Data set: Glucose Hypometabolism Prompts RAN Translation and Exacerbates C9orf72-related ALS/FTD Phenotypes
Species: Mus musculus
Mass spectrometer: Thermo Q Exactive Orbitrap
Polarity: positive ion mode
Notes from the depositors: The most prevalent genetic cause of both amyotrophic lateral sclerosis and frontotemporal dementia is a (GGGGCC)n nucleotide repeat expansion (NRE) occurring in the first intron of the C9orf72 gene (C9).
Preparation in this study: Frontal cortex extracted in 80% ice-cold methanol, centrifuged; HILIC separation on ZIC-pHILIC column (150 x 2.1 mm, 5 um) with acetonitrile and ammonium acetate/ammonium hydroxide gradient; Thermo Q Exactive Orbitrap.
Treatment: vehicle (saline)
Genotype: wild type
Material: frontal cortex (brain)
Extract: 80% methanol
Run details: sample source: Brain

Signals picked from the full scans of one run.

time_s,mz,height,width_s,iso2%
410,112.050,3.1e5,13,-
410,144.927,5.2e4,32,-
410,138.127,5.2e4,14,-
410,252.158,5.1e4,10,-
410,262.980,2.3e4,8,-
411,174.148,1.7e5,23,-
411,160.096,1.6e5,13,-
411,132.096,1.1e5,13,-
411,132.107,1.1e5,13,-
411,132.097,9.8e4,6,-
411,112.075,9.1e4,15,-
411,186.112,9.0e4,11,-
411,300.119,3.2e4,11,-
412,208.153,1.2e5,19,-
412,127.072,6.0e4,9,-
412,157.133,4.1e4,104,-
412,188.164,3.3e4,6,-
414,391.282,3.0e5,5,-
414,140.001,2.6e5,14,-
414,321.200,1.3e5,13,-
414,536.163,1.2e5,5,-
414,213.159,1.2e5,8,-
414,170.096,1.2e5,25,-
414,610.181,1.0e5,5,-
414,495.164,9.6e4,9,-
414,134.026,8.8e4,11,-
414,228.231,8.0e4,11,-
414,209.077,5.1e4,9,-
414,247.033,4.7e4,8,-
414,684.199,4.4e4,11,-
415,191.048,1.9e5,9,-
415,154.086,1.6e5,19,-
415,88.112,1.1e5,20,-
415,231.059,8.8e4,10,-
415,290.084,5.8e4,8,-
415,217.103,5.1e4,6,-
415,179.063,5.1e4,8,-
415,250.050,4.7e4,14,-
415,193.154,4.6e4,8,-
416,218.138,5.8e4,16,-
416,140.070,4.1e4,14,-
416,392.103,4.1e4,14,-
417,313.050,2.7e5,15,-
417,224.127,1.4e5,26,-
417,137.050,1.0e5,15,-
417,128.070,8.8e4,160,-
417,181.162,8.7e4,101,-
417,156.041,7.2e4,9,-
417,354.077,7.0e4,11,-
417,370.170,5.5e4,11,-
417,499.138,4.8e4,7,-
417,395.042,4.4e4,10,-
417,132.138,2.3e4,20,-
417,163.123,2.3e4,6,-
419,288.190,1.3e5,12,-
419,408.147,8.8e4,8,-
419,389.344,8.4e4,39,-
419,138.054,6.9e4,9,-
419,175.107,6.2e4,7,-
420,137.051,1.6e5,11,-
420,177.136,1.4e5,12,-
420,137.039,1.1e5,11,-
420,372.150,1.0e5,9,-
420,269.102,8.6e4,10,-
420,373.060,8.0e4,7,-
420,502.156,8.0e4,14,-
420,292.065,7.9e4,10,-
420,329.024,5.4e4,10,-
420,510.178,5.1e4,7,-
420,269.099,4.9e4,10,-
420,386.165,4.6e4,7,-
420,133.133,4.2e4,14,-
420,134.080,3.9e4,14,-
420,234.132,2.2e4,16,-
421,270.084,1.6e5,11,-
421,575.122,1.5e5,10,-
421,581.130,1.3e5,12,-
421,258.130,1.2e5,14,-
421,663.121,4.2e4,12,-
421,849.210,2.3e4,7,-
421,641.140,2.1e4,10,-
422,138.042,3.8e5,14,-
422,155.044,1.3e5,16,-
422,274.142,1.1e5,30,-
422,204.994,1.1e5,226,-
422,408.081,9.8e4,11,-
422,196.096,8.5e4,14,-
422,400.181,6.2e4,9,-
422,480.174,5.2e4,9,-
422,119.035,5.1e4,11,-
422,201.159,4.2e4,12,-
422,182.047,4.1e4,7,-
422,171.091,2.9e4,59,-
422,311.126,2.1e4,6,-
424,245.148,3.4e5,10,-
424,108.080,2.1e5,24,-
424,125.107,7.8e4,60,-
424,206.991,7.0e4,99,-
424,154.072,5.2e4,16,-
424,209.128,5.0e4,28,-
424,382.145,4.4e4,7,-
424,278.170,3.4e4,6,-
425,175.071,1.4e5,12,-
425,202.107,1.3e5,7,-
425,255.144,8.1e4,9,-
425,374.163,7.1e4,7,-
425,184.096,5.7e4,6,-
425,265.153,5.5e4,10,-
425,307.121,5.4e4,12,-
425,603.111,4.6e4,12,-
425,160.061,3.6e4,14,-
426,162.148,1.4e5,15,-
426,268.111,1.2e5,14,-
426,257.096,8.1e4,26,-
426,207.158,3.6e4,58,-
426,179.075,3.5e4,9,-
427,155.048,2.9e5,13,-
427,168.122,8.5e4,95,-
427,227.138,5.9e4,37,-
427,264.165,4.5e4,10,-
427,147.091,3.5e4,26,-
427,127.061,3.4e4,11,-
427,147.080,2.8e4,17,-
427,208.127,2.6e4,9,-
427,174.123,2.3e4,10,-
429,155.046,2.9e5,12,-
429,166.107,2.1e5,11,-
429,236.134,7.2e4,14,-
429,247.095,3.0e4,30,-
430,134.068,2.8e5,11,-
430,265.136,2.4e5,10,-
430,363.103,9.9e4,10,-
430,246.130,9.1e4,14,-
430,445.115,8.0e4,10,-
430,272.065,7.2e4,14,-
430,73.039,6.7e4,18,-
430,157.133,4.5e4,73,-
430,188.164,3.3e4,16,-
430,172.024,3.0e4,18,-
431,139.080,1.9e5,18,-
431,176.128,1.3e5,13,-
431,271.144,1.1e5,14,-
431,288.114,8.7e4,9,-
431,203.102,8.2e4,10,-
431,231.039,7.2e4,13,-
431,234.155,6.7e4,14,-
431,344.158,4.7e4,10,-
431,347.126,4.5e4,8,-
431,169.096,4.4e4,72,-
431,215.062,4.1e4,17,-
431,206.160,3.7e4,13,-
431,160.075,3.4e4,14,-
431,183.112,3.0e4,21,-
431,225.083,2.4e4,8,-
431,207.080,2.4e4,17,-
432,164.091,8.1e4,11,-
432,177.035,5.8e4,14,-
432,313.042,5.3e4,17,-
432,162.068,5.1e4,8,-
432,133.078,5.1e4,11,-
432,117.003,4.2e4,17,-
432,138.027,3.3e4,15,-
432,430.155,2.9e4,10,-
432,187.180,2.7e4,74,-
432,170.117,2.5e4,29,-
434,294.139,1.0e5,11,-
434,730.164,9.1e4,13,-
434,180.106,4.2e4,16,-
434,256.088,3.0e4,13,-
434,349.167,2.8e4,6,-
435,116.070,3.3e5,9,-
435,145.049,1.2e5,12,-
435,123.091,6.6e4,77,-
435,222.129,6.3e4,19,-
435,84.044,5.2e4,23,-
435,155.032,3.4e4,9,-
435,163.073,3.2e4,10,-
435,169.133,2.2e4,29,-
435,211.125,2.2e4,10,-
436,206.039,8.1e4,10,-
436,85.039,4.5e4,12,-
436,138.059,3.8e4,6,-
436,230.157,2.2e4,31,-
438,178.085,4.8e4,15,-
438,187.057,4.1e4,9,-
438,115.063,3.2e4,37,-
438,453.143,2.7e4,10,-
438,172.097,2.6e4,32,-
438,224.185,2.5e4,32,-
438,151.122,2.2e4,29,-
438,232.169,2.1e4,10,-
439,127.086,3.7e5,17,-
439,317.128,2.8e5,9,-
439,116.045,1.1e5,13,-
439,186.061,6.3e4,12,-
439,300.106,4.9e4,15,-
439,185.091,3.4e4,64,-
439,83.063,2.8e4,9,-
439,198.127,2.7e4,15,-
439,175.122,2.5e4,30,-
